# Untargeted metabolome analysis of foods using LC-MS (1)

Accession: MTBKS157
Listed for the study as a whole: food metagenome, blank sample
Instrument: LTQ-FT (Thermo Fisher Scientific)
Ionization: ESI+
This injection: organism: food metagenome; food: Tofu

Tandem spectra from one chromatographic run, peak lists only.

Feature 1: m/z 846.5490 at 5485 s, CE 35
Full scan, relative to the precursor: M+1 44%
peaks <- data.frame(m_z = c(434.187, 551.493, 566.265, 606.211, 645.922, 646.543, 688.340, 706.650, 728.471, 746.486, 792.458, 810.513, 827.191, 828.417, 829.025),
  rel = c(59, 49, 45, 169, 44, 396, 99, 154, 399, 1000, 55, 126, 74, 503, 54))

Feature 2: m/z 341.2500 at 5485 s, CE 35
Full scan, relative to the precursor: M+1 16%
peaks <- data.frame(m_z = c(305.377, 323.312),
  rel = c(53, 1000))

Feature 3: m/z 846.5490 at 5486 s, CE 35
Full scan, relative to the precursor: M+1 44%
peaks <- data.frame(m_z = c(432.491, 553.286, 646.388, 648.236, 669.206, 690.433, 719.783, 727.362, 730.549, 734.224, 745.481, 748.444, 794.612, 811.824, 812.631, 830.397, 831.117, 831.769),
  rel = c(70, 56, 62, 80, 60, 561, 129, 122, 491, 67, 106, 225, 222, 56, 769, 1000, 625, 232))

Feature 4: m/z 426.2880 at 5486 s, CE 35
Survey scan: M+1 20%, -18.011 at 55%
peaks <- data.frame(m_z = c(204.246, 244.993, 311.202, 339.387, 359.057, 362.851, 385.339, 391.175, 407.917, 422.276),
  rel = c(229, 156, 131, 232, 410, 127, 250, 102, 1000, 99))

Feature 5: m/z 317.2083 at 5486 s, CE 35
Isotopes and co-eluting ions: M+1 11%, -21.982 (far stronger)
peaks <- data.frame(m_z = c(146.889, 185.013, 211.135, 233.180, 235.794, 255.847, 261.093, 271.052, 275.285, 281.098, 286.060, 288.865, 299.215, 300.195, 302.309, 315.258),
  rel = c(96, 147, 288, 114, 57, 97, 85, 238, 460, 77, 125, 181, 1000, 283, 192, 263))

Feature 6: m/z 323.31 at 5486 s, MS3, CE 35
peaks <- data.frame(m_z = c(121.037, 123.028, 125.123, 137.045, 155.073, 157.101, 169.084, 183.107, 205.210, 213.102, 228.583, 247.260, 251.092, 277.188, 281.389, 295.129, 305.274, 306.222),
  rel = c(82, 41, 65, 146, 47, 40, 507, 600, 121, 63, 88, 196, 47, 159, 85, 281, 1000, 167))

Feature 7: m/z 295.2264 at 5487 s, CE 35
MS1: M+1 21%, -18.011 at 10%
peaks <- data.frame(m_z = c(277.212),
  rel = c(1000))

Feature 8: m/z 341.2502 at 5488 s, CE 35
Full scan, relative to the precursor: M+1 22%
peaks <- data.frame(m_z = c(169.088, 313.330, 323.292),
  rel = c(47, 45, 1000))

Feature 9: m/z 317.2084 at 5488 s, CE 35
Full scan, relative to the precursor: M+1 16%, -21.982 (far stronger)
peaks <- data.frame(m_z = c(136.997, 174.983, 192.947, 195.146, 244.782, 271.242, 273.160, 299.030, 300.299),
  rel = c(255, 612, 290, 267, 168, 280, 408, 957, 1000))

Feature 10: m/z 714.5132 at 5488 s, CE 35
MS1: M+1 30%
peaks <- data.frame(m_z = c(393.072, 406.398, 415.483, 435.662, 444.468, 459.791, 465.201, 473.488, 501.502, 522.189, 551.180, 552.318, 561.465, 573.742, 576.545, 661.540, 695.266, 696.553),
  rel = c(217, 222, 355, 178, 346, 565, 174, 256, 259, 268, 207, 232, 302, 200, 186, 180, 1000, 333))

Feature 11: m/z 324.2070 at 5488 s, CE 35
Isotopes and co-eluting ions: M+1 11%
peaks <- data.frame(m_z = c(268.113),
  rel = c(1000))

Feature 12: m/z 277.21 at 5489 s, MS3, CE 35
peaks <- data.frame(m_z = c(121.093, 135.089, 149.096, 161.175, 163.076, 171.110, 175.142, 177.131, 189.098, 195.006, 207.102, 213.134, 217.152, 221.193, 231.170, 235.176, 241.265, 259.160),
  rel = c(185, 469, 622, 219, 490, 179, 279, 187, 173, 261, 292, 151, 222, 480, 341, 289, 792, 1000))

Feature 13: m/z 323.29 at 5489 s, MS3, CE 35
peaks <- data.frame(m_z = c(119.027, 128.844, 140.999, 155.024, 156.603, 167.089, 169.089, 181.168, 183.148, 197.061, 205.207, 245.308, 247.326, 265.239, 281.144, 287.370, 295.231, 305.355),
  rel = c(52, 61, 66, 59, 74, 102, 812, 84, 283, 179, 99, 182, 257, 150, 91, 80, 242, 1000))

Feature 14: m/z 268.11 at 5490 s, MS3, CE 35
peaks <- data.frame(m_z = c(212.129, 252.169),
  rel = c(1000, 78))

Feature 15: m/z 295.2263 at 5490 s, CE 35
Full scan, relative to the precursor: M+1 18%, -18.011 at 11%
peaks <- data.frame(m_z = c(277.215),
  rel = c(1000))

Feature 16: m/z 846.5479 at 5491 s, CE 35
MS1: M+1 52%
peaks <- data.frame(m_z = c(265.199, 551.425, 606.204, 607.545, 646.415, 647.519, 670.783, 688.546, 706.595, 707.569, 728.541, 729.571, 732.662, 746.551, 747.434, 811.767, 828.421, 829.520),
  rel = c(45, 60, 51, 181, 446, 290, 122, 128, 192, 172, 275, 224, 68, 1000, 660, 154, 588, 678))

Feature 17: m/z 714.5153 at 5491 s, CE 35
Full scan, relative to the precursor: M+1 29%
peaks <- data.frame(m_z = c(293.207, 380.009, 384.235, 439.658, 513.566, 543.630, 558.453, 586.675, 591.722, 615.407, 622.399, 634.821, 643.581, 647.363, 661.496, 668.009, 696.517, 697.353),
  rel = c(185, 204, 223, 182, 496, 316, 260, 432, 315, 182, 964, 404, 341, 242, 926, 307, 543, 1000))

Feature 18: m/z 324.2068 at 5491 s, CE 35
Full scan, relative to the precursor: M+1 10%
peaks <- data.frame(m_z = c(268.155),
  rel = c(1000))

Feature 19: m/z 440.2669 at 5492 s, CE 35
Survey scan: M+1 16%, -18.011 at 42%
peaks <- data.frame(m_z = c(159.052, 186.126, 231.087, 245.174, 246.849, 336.276, 339.315, 346.324, 351.352, 380.827, 386.926, 388.870, 393.895, 403.228, 408.957, 421.372, 422.299, 424.371),
  rel = c(207, 87, 80, 99, 94, 124, 107, 153, 113, 160, 91, 149, 119, 172, 90, 308, 1000, 151))

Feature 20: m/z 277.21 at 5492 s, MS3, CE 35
peaks <- data.frame(m_z = c(120.943, 135.111, 149.000, 161.042, 163.024, 175.105, 177.132, 181.147, 185.107, 189.153, 195.176, 207.177, 217.116, 221.112, 231.162, 235.175, 241.208, 259.280),
  rel = c(194, 536, 661, 326, 390, 258, 188, 159, 129, 144, 184, 439, 194, 527, 248, 362, 770, 1000))

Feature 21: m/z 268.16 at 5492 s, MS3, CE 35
peaks <- data.frame(m_z = c(212.081, 252.143),
  rel = c(1000, 72))

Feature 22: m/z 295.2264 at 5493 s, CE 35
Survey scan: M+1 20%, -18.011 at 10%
peaks <- data.frame(m_z = c(277.200),
  rel = c(1000))

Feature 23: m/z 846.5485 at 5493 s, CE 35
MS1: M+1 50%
peaks <- data.frame(m_z = c(373.920, 566.265, 584.349, 622.660, 646.474, 647.271, 706.456, 711.439, 718.633, 728.461, 746.503, 747.585, 801.179, 804.318, 811.873, 828.686, 829.507),
  rel = c(209, 129, 283, 246, 430, 175, 203, 1000, 267, 314, 841, 803, 362, 393, 118, 246, 955))

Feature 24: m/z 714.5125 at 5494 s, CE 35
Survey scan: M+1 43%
peaks <- data.frame(m_z = c(220.914, 402.243, 450.486, 561.816, 596.598, 615.645, 616.433, 624.611, 640.502, 642.390, 654.792, 661.393, 665.893, 667.652, 678.619, 695.951, 696.638, 697.455),
  rel = c(317, 325, 521, 243, 276, 452, 316, 293, 405, 212, 419, 256, 273, 419, 248, 591, 1000, 371))

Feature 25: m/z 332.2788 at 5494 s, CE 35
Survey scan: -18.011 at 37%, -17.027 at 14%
peaks <- data.frame(m_z = c(141.150, 149.030, 157.074, 177.063, 213.228, 219.248, 240.153, 249.060, 252.937, 255.263, 264.861, 282.862, 291.255, 296.275, 297.201, 301.271, 304.681, 315.098),
  rel = c(164, 113, 144, 178, 99, 115, 89, 195, 113, 327, 194, 179, 233, 229, 468, 250, 110, 1000))

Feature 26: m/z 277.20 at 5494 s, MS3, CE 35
peaks <- data.frame(m_z = c(107.001, 121.004, 135.068, 147.032, 149.102, 161.083, 163.158, 175.187, 177.065, 179.145, 195.072, 207.183, 217.229, 221.176, 231.210, 235.246, 241.159, 259.279),
  rel = c(124, 214, 563, 161, 567, 333, 558, 190, 116, 151, 256, 355, 198, 415, 358, 318, 763, 1000))

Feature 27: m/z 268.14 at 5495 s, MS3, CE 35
peaks <- data.frame(m_z = c(212.089, 252.085),
  rel = c(1000, 60))

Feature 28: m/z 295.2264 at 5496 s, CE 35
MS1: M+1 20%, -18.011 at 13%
peaks <- data.frame(m_z = c(197.011, 237.249, 239.092, 279.115),
  rel = c(60, 71, 78, 1000))

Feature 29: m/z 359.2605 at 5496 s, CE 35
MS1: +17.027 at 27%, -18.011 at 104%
peaks <- data.frame(m_z = c(251.275, 265.005, 299.252, 341.246),
  rel = c(368, 62, 45, 1000))

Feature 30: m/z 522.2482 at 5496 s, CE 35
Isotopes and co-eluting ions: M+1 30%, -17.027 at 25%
peaks <- data.frame(m_z = c(384.892, 503.430, 505.014),
  rel = c(41, 98, 1000))
